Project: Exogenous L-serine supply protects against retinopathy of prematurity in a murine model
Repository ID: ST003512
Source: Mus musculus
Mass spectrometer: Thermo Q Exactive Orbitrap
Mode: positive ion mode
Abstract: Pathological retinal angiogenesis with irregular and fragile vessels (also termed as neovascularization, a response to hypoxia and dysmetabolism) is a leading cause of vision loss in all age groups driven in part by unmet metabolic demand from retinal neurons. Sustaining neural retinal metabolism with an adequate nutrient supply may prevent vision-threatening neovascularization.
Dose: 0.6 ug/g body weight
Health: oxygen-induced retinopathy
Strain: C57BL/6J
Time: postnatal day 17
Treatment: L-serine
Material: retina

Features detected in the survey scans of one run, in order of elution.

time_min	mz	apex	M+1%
9.76	149.0228	1.8e5	-
9.76	103.9555	1.3e5	-
9.76	133.0758	7.5e4	-
9.76	160.1802	6.0e4	-
9.76	93.0571	5.3e4	-
9.76	120.0473	4.9e4	-
9.76	246.0938	4.8e4	-
9.76	79.0421	4.3e4	-
9.76	92.0498	3.8e4	-
9.76	115.1230	3.8e4	-
9.76	135.0802	2.5e4	-
9.76	242.9802	2.3e4	-
9.76	85.0699	2.2e4	-
9.79	139.0517	2.2e5	10
9.79	72.0925	1.5e5	-
9.79	219.0965	1.1e5	-
9.79	141.9988	9.6e4	-
9.79	93.0576	5.5e4	-
9.79	185.9623	4.6e4	-
9.79	252.1080	4.2e4	-
9.79	333.0851	4.0e4	-
9.79	138.5067	4.0e4	-
9.79	73.0781	3.9e4	-
9.79	96.0810	3.7e4	-
9.79	827.7106	2.6e4	-
9.79	77.0793	2.5e4	-
9.79	115.5381	2.5e4	-
9.79	936.5896	2.2e4	-
9.81	80.0499	6.2e4	-
9.81	110.0602	5.8e4	-
9.81	320.0899	5.7e4	-
9.81	196.0627	5.1e4	-
9.81	283.1154	4.8e4	-
9.81	327.0068	3.8e4	-
9.81	133.9976	2.6e4	-
9.81	629.0428	2.3e4	-
9.81	207.0179	2.2e4	-
9.83	123.0966	1.2e5	-
9.83	76.0884	7.3e4	-
9.83	342.0718	5.9e4	-
